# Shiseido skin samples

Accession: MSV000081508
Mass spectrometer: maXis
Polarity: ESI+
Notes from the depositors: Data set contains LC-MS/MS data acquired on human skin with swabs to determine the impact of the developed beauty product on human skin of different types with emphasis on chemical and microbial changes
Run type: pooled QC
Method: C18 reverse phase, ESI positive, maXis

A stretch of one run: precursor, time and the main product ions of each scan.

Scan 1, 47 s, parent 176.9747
84.956, 88; 127.006, 20; 133.980, 92; 146.961, 58; 153.031, 55; 153.960, 100; 157.971, 59; 158.007, 55; 160.044, 57; 171.946, 53

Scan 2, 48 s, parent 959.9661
373.203, 7; 666.607, 5; 670.203, 7; 673.641, 5; 691.257, 6; 745.571, 2; 774.921, 4; 819.658, 6; 850.095, 6; 881.636, 6; 949.983, 7; 957.977, 3; 958.133, 2; 959.970, 100

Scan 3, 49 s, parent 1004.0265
678.177, 7; 776.687, 11; 802.586, 7; 815.288, 2; 901.583, 7; 943.995, 100; 944.309, 9; 944.889, 3; 945.007, 50; 945.078, 9; 945.165, 6; 946.001, 14; 949.810, 5; 950.563, 6

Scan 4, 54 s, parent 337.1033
129.088, 9; 233.981, 11; 277.136, 8; 279.205, 5; 301.963, 3; 308.909, 19; 320.989, 7; 337.104, 100

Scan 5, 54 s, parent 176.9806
124.993, 23; 140.953, 21; 146.962, 12; 176.981, 100

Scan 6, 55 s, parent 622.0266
164.960, 56; 228.916, 58; 244.926, 53; 249.997, 78; 274.927, 62; 297.833, 78; 329.963, 59; 353.942, 56; 393.980, 72; 437.807, 63; 521.729, 61; 552.425, 69; 558.018, 100; 587.298, 80

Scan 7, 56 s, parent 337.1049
151.097, 6; 237.063, 7; 271.934, 11; 274.891, 9; 282.889, 14; 284.886, 6; 290.976, 9; 291.154, 8; 297.261, 9; 303.175, 14; 303.884, 6; 310.134, 9; 312.937, 6; 337.101, 100

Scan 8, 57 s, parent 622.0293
207.977, 8; 244.924, 6; 269.924, 6; 311.950, 6; 329.960, 13; 354.926, 7; 375.879, 11; 410.844, 8; 455.992, 6; 475.983, 9; 477.994, 9; 540.003, 7; 590.539, 6; 622.029, 100

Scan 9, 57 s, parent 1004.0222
84.910, 6; 525.929, 7; 643.691, 5; 826.694, 8; 897.793, 7; 902.035, 6; 943.992, 100; 944.846, 5; 944.986, 21; 945.042, 7; 945.335, 11; 946.005, 7; 946.879, 6; 968.524, 7

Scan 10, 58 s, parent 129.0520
111.970, 12; 127.013, 17; 129.053, 100

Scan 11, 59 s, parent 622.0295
245.935, 4; 309.963, 4; 311.967, 6; 314.845, 5; 393.966, 8; 394.964, 4; 477.985, 6; 482.893, 5; 518.767, 5; 541.009, 4; 572.391, 5; 576.879, 4; 580.915, 4; 622.029, 100

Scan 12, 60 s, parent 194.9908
116.965, 33; 131.995, 11; 142.958, 24; 158.969, 33; 159.974, 17; 171.968, 27; 176.978, 43; 177.009, 27; 194.993, 100

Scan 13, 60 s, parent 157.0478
114.052, 23; 115.967, 28; 157.048, 100

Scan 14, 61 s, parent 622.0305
188.966, 4; 206.967, 5; 331.954, 10; 336.891, 7; 393.970, 7; 416.975, 4; 434.733, 5; 438.982, 6; 476.034, 6; 478.981, 5; 527.808, 6; 540.003, 12; 563.911, 6; 622.035, 100

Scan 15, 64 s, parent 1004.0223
181.086, 7; 453.956, 6; 621.941, 3; 715.721, 3; 735.950, 5; 831.875, 6; 848.598, 5; 866.688, 6; 883.520, 5; 921.988, 5; 922.110, 3; 943.990, 100; 944.083, 3; 944.995, 13

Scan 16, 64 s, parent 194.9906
83.082, 7; 133.090, 20; 135.046, 26; 140.957, 12; 175.974, 15; 176.982, 100; 177.984, 17; 178.978, 34; 193.079, 9

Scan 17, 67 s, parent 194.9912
131.973, 13; 158.975, 15; 168.959, 5; 171.959, 12; 175.973, 22; 176.978, 82; 177.018, 23; 177.115, 37; 194.993, 100

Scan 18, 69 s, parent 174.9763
136.008, 11; 148.052, 13; 156.960, 10; 156.985, 4; 157.081, 2; 174.979, 100

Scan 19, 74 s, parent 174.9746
144.061, 22; 156.013, 18; 156.977, 37; 157.087, 22; 158.001, 35; 158.959, 15; 174.977, 100

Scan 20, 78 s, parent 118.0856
118.034, 16; 118.084, 100

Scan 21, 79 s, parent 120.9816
84.959, 100; 102.970, 55; 120.981, 32

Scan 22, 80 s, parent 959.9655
434.836, 9; 597.154, 19; 654.742, 9; 675.738, 14; 677.980, 6; 692.724, 12; 711.955, 15; 739.713, 15; 933.046, 4; 954.115, 5; 959.962, 100

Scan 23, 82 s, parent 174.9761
124.999, 40; 135.982, 11; 138.950, 21; 156.947, 21; 158.000, 35; 174.975, 100

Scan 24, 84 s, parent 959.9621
489.185, 5; 519.775, 8; 659.074, 5; 704.761, 7; 713.975, 4; 785.165, 7; 818.344, 6; 826.606, 7; 830.709, 6; 875.795, 4; 876.707, 8; 941.471, 7; 944.895, 6; 959.961, 100

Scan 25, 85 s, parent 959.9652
539.934, 6; 611.776, 7; 771.661, 4; 803.692, 5; 825.972, 3; 847.789, 3; 857.163, 5; 884.045, 1; 894.000, 3; 894.586, 5; 959.963, 100

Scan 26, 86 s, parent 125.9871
88.950, 100; 99.001, 92; 106.989, 66; 108.988, 92

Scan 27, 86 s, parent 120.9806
84.958, 75; 84.975, 18; 88.021, 17; 102.972, 23; 104.021, 3; 120.982, 100

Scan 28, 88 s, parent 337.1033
225.967, 7; 278.170, 9; 284.989, 11; 297.893, 9; 298.966, 6; 312.381, 5; 316.990, 9; 317.222, 9; 319.067, 10; 319.187, 8; 319.296, 19; 327.881, 9; 335.298, 6; 337.107, 100

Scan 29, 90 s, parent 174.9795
132.038, 15; 140.000, 16; 154.018, 9; 158.002, 19; 159.061, 15; 174.978, 100

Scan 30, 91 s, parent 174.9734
135.080, 13; 146.024, 2; 156.971, 18; 166.988, 13; 174.976, 100

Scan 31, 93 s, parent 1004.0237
464.924, 9; 489.884, 2; 734.973, 10; 788.740, 14; 804.623, 5; 887.848, 2; 900.128, 9; 901.994, 5; 902.077, 7; 930.080, 5; 943.988, 100; 944.996, 16; 946.004, 4; 946.152, 2

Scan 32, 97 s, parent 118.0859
118.041, 15; 118.086, 100

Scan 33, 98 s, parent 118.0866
118.085, 100

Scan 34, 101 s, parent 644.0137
298.171, 15; 406.823, 13; 420.367, 6; 526.302, 33; 527.098, 14; 531.216, 20; 537.262, 14; 540.913, 4; 557.138, 7; 597.717, 36; 598.389, 30; 624.847, 17; 644.010, 100

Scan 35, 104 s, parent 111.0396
92.937, 80; 100.029, 100

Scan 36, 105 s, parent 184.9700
84.962, 31; 106.965, 37; 126.989, 19; 143.995, 34; 162.009, 43; 164.007, 41; 165.112, 5; 167.069, 38; 167.987, 23; 174.094, 40; 184.970, 100

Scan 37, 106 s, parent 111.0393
78.001, 66; 79.016, 9; 87.004, 72; 88.023, 31; 97.028, 100

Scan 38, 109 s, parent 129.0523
129.052, 100

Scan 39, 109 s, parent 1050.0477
129.051, 100; 494.114, 7; 496.271, 7; 499.660, 8; 523.961, 10; 527.918, 15; 630.767, 9; 657.936, 12; 747.983, 11; 921.549, 5; 921.998, 24; 943.967, 13; 1005.938, 6; 1006.015, 12

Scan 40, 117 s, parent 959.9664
286.958, 18; 303.877, 2; 715.873, 12; 737.670, 9; 764.885, 14; 780.280, 11; 790.289, 10; 833.174, 13; 942.692, 3; 950.002, 16; 957.995, 7; 959.958, 100

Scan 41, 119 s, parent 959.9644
464.156, 2; 601.961, 8; 721.788, 6; 722.738, 8; 751.610, 4; 813.599, 5; 848.598, 5; 934.612, 4; 942.639, 2; 947.984, 4; 949.451, 3; 950.982, 6; 957.976, 9; 959.964, 100

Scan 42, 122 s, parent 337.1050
277.148, 8; 288.857, 4; 294.915, 7; 300.966, 8; 302.894, 3; 308.898, 6; 311.188, 9; 311.986, 10; 321.314, 5; 335.147, 6; 337.110, 100

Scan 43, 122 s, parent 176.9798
141.956, 27; 158.971, 85; 176.982, 100

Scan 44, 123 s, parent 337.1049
208.044, 10; 212.917, 14; 228.173, 11; 274.886, 7; 277.142, 10; 294.913, 8; 314.983, 10; 319.092, 7; 319.285, 7; 335.245, 9; 337.106, 100

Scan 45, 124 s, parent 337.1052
220.147, 12; 244.898, 8; 269.919, 13; 278.907, 10; 290.924, 8; 301.170, 17; 303.901, 3; 309.221, 16; 310.904, 12; 319.967, 10; 320.899, 5; 337.107, 100

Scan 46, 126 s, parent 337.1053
188.917, 20; 256.939, 7; 272.923, 14; 313.068, 10; 335.280, 8; 337.105, 100

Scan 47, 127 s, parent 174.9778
138.971, 79; 156.966, 72; 156.983, 79; 157.959, 100

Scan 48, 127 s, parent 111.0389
79.017, 28; 87.002, 26; 88.025, 99; 97.031, 100; 98.998, 4

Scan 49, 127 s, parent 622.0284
212.916, 6; 333.943, 6; 341.916, 6; 352.026, 5; 355.318, 8; 374.832, 10; 381.360, 7; 386.903, 5; 393.960, 8; 413.973, 11; 415.972, 6; 455.986, 11; 550.781, 6; 622.026, 100

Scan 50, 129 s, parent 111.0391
87.006, 23; 88.022, 100; 100.034, 76

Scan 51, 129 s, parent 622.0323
247.949, 65; 247.993, 69; 254.927, 72; 269.939, 57; 314.838, 100; 332.983, 59; 333.949, 100; 393.968, 79; 482.901, 58; 502.465, 62; 535.274, 66; 540.000, 71; 541.027, 57; 541.448, 86

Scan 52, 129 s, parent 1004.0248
84.083, 8; 227.982, 7; 371.442, 8; 448.821, 9; 449.890, 8; 478.280, 7; 673.694, 13; 758.599, 9; 810.707, 10; 870.712, 8; 923.263, 6; 943.922, 14; 943.996, 100; 945.004, 15

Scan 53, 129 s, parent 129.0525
82.063, 6; 129.052, 100

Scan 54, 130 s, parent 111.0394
79.017, 85; 91.022, 100; 96.008, 39; 97.029, 68; 99.013, 65

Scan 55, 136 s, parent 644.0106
252.067, 15; 309.906, 7; 363.941, 14; 392.813, 3; 437.513, 19; 518.816, 10; 562.769, 18; 569.796, 12; 609.019, 8; 612.041, 7; 615.450, 5; 631.778, 16; 644.014, 100

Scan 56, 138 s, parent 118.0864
100.023, 16; 118.086, 100

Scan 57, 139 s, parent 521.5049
95.007, 24; 250.910, 19; 265.214, 17; 310.867, 23; 321.945, 22; 355.827, 17; 377.872, 28; 410.359, 14; 412.872, 19; 414.256, 14; 446.485, 18; 498.497, 42; 507.498, 100; 517.481, 19

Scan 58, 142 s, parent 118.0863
117.968, 29; 118.088, 100

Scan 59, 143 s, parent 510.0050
145.085, 36; 150.967, 24; 167.939, 22; 176.001, 30; 186.994, 25; 294.927, 29; 330.383, 29; 335.830, 25; 340.927, 34; 426.059, 29; 480.530, 31; 488.481, 32; 498.493, 100; 507.503, 71

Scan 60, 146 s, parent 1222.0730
279.092, 12; 301.073, 100; 302.077, 14; 303.077, 9; 323.057, 7; 579.152, 3; 612.916, 4; 794.025, 3; 927.966, 5; 930.801, 3; 978.011, 8; 1049.565, 4; 1063.861, 7; 1163.633, 6

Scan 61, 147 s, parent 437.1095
157.084, 25; 193.149, 19; 279.092, 100; 279.161, 27; 280.090, 66; 281.092, 34; 298.070, 48; 301.075, 61; 333.139, 20; 335.044, 62; 367.276, 35; 371.072, 48; 395.076, 29; 397.949, 22

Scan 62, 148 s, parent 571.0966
109.048, 1; 156.015, 1; 293.015, 16; 294.015, 1; 301.073, 100; 302.074, 17; 303.069, 4; 311.020, 1; 319.090, 2; 462.922, 1; 480.901, 1; 507.876, 1; 531.903, 1

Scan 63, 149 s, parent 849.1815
272.044, 4; 293.012, 20; 295.011, 8; 301.073, 100; 302.074, 12; 303.070, 11; 306.271, 4; 308.990, 10; 314.993, 8; 579.153, 9; 580.165, 7; 597.015, 7; 598.023, 5; 808.000, 15

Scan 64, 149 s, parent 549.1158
156.013, 27; 204.046, 23; 277.222, 15; 279.097, 100; 280.113, 19; 281.131, 17; 281.174, 15; 360.351, 22; 398.018, 14; 432.859, 15; 477.730, 13; 483.990, 13; 512.916, 25; 545.949, 12

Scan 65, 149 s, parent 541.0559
133.971, 6; 156.009, 22; 177.982, 6; 271.031, 100; 272.036, 9; 273.032, 25; 274.884, 6; 363.011, 10; 437.838, 6; 502.829, 6; 507.493, 16; 508.003, 6; 509.993, 6; 527.518, 9

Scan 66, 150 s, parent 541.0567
133.970, 32; 271.036, 40; 280.932, 44; 386.854, 33; 413.861, 32; 473.847, 34; 498.464, 45; 498.510, 80; 507.494, 100; 508.010, 75; 509.520, 35; 526.983, 32; 527.226, 35; 528.010, 42

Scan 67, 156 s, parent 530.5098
362.835, 25; 388.911, 22; 395.476, 25; 406.169, 30; 410.783, 26; 439.015, 19; 463.867, 15; 468.856, 18; 498.485, 17; 506.923, 21; 507.501, 100; 510.018, 25; 511.834, 19; 524.825, 20

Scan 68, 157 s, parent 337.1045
87.040, 6; 225.854, 4; 266.947, 13; 277.065, 6; 292.119, 2; 309.909, 4; 310.865, 6; 318.912, 5; 320.071, 5; 335.210, 4; 337.104, 100

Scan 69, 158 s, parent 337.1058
124.036, 7; 227.769, 1; 256.903, 4; 267.892, 7; 269.898, 2; 274.017, 4; 294.914, 4; 302.898, 4; 314.063, 2; 320.277, 5; 335.250, 6; 337.104, 100

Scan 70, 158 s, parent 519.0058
175.989, 17; 177.055, 27; 270.893, 22; 373.931, 21; 420.167, 20; 422.946, 28; 424.473, 25; 425.849, 18; 480.483, 27; 498.488, 44; 498.991, 17; 507.497, 100; 507.987, 50; 510.008, 25

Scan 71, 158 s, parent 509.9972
282.914, 24; 303.841, 22; 359.412, 24; 374.846, 26; 387.864, 28; 428.864, 40; 442.834, 22; 490.731, 43; 498.496, 59; 499.115, 29; 500.501, 36; 507.497, 100; 508.002, 41; 508.473, 25

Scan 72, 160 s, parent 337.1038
98.983, 8; 238.872, 7; 254.887, 5; 279.156, 5; 282.917, 9; 289.164, 7; 291.891, 1; 297.940, 12; 311.185, 4; 318.745, 4; 323.232, 7; 337.105, 100

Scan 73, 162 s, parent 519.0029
181.055, 41; 321.923, 67; 335.827, 68; 374.810, 50; 394.829, 46; 395.882, 43; 453.946, 59; 475.854, 43; 483.174, 38; 498.480, 100; 498.987, 78; 507.498, 41; 507.532, 48; 509.992, 54

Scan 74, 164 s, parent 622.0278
204.954, 6; 227.936, 7; 245.940, 8; 296.880, 7; 337.109, 59; 338.104, 20; 358.979, 9; 361.005, 6; 377.003, 14; 494.905, 7; 540.007, 17; 572.881, 6; 604.458, 12; 622.032, 100

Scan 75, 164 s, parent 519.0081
108.051, 20; 233.076, 100; 234.089, 22; 277.918, 27; 304.994, 24; 307.007, 35; 360.988, 24; 377.001, 26; 459.416, 21; 498.998, 30; 500.949, 25; 507.496, 74; 511.010, 20; 519.015, 23

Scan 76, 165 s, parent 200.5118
108.045, 77; 140.015, 35; 148.083, 36; 153.955, 26; 156.015, 99; 162.990, 34; 167.966, 92; 179.994, 33; 182.978, 28; 185.977, 78; 187.971, 46; 189.006, 100; 190.004, 61; 199.002, 64

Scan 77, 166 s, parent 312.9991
94.061, 15; 109.050, 14; 156.010, 100; 189.006, 12; 250.996, 13; 285.019, 62; 287.023, 18; 294.924, 17; 303.992, 19; 304.987, 15; 305.113, 14; 311.206, 12; 311.270, 12; 312.996, 19

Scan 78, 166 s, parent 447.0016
108.048, 41; 113.065, 38; 156.009, 69; 253.911, 45; 285.019, 100; 286.017, 48; 286.819, 40; 287.020, 95; 306.332, 40; 315.005, 44; 340.977, 55; 359.995, 57; 376.973, 31; 444.986, 42

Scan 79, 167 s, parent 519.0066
250.924, 26; 270.922, 23; 321.939, 23; 328.833, 24; 333.379, 32; 463.819, 25; 498.486, 32; 498.993, 23; 503.079, 31; 507.492, 100; 508.001, 27; 511.186, 29; 516.513, 50; 517.021, 26

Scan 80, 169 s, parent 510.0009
245.939, 20; 247.933, 15; 254.871, 19; 316.853, 21; 338.054, 22; 340.906, 16; 386.884, 25; 394.837, 16; 462.874, 17; 467.451, 21; 498.485, 100; 507.104, 16; 507.500, 84; 507.992, 26

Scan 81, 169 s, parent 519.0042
274.982, 28; 339.970, 24; 386.471, 27; 389.860, 42; 392.983, 23; 424.973, 39; 434.977, 25; 480.488, 26; 489.527, 23; 498.495, 100; 507.501, 98; 508.483, 23; 509.986, 36; 510.516, 31

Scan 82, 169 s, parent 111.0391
78.876, 6; 79.019, 30; 88.023, 61; 97.028, 100; 99.960, 5; 100.031, 23

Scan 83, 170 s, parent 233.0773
176.972, 28; 183.910, 22; 191.086, 27; 205.037, 21; 233.078, 100

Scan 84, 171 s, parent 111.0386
88.021, 74; 89.024, 57; 91.919, 15; 95.879, 48; 97.031, 100; 99.007, 63

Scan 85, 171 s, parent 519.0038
227.928, 17; 302.862, 10; 312.835, 10; 334.948, 12; 344.260, 16; 344.935, 12; 359.213, 10; 392.825, 10; 438.977, 10; 480.346, 13; 498.482, 18; 507.494, 100; 507.996, 35; 517.008, 20

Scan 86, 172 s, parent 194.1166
97.029, 24; 105.030, 34; 125.134, 41; 135.046, 48; 140.961, 61; 158.969, 65; 174.978, 51; 176.980, 100; 177.911, 5; 177.999, 8

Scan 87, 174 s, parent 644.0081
254.063, 18; 295.181, 2; 379.239, 6; 394.860, 7; 400.932, 8; 450.812, 11; 508.803, 6; 534.809, 11; 574.820, 18; 576.775, 13; 610.323, 12; 617.876, 11; 637.324, 11; 644.008, 100

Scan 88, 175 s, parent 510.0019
196.905, 15; 354.044, 20; 363.888, 26; 378.937, 19; 380.837, 18; 383.874, 14; 388.888, 16; 396.852, 15; 429.856, 19; 433.946, 26; 452.412, 15; 498.495, 100; 507.506, 63; 507.992, 53

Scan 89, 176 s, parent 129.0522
100.074, 32; 110.952, 23; 129.053, 100

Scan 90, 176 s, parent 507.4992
313.378, 15; 322.386, 15; 396.659, 12; 398.887, 16; 404.997, 12; 408.364, 14; 409.000, 12; 418.368, 14; 429.842, 14; 434.881, 19; 451.491, 18; 468.946, 17; 498.498, 33; 507.501, 100

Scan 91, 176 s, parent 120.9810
84.959, 100; 91.070, 3; 102.972, 36; 104.007, 8; 120.978, 22
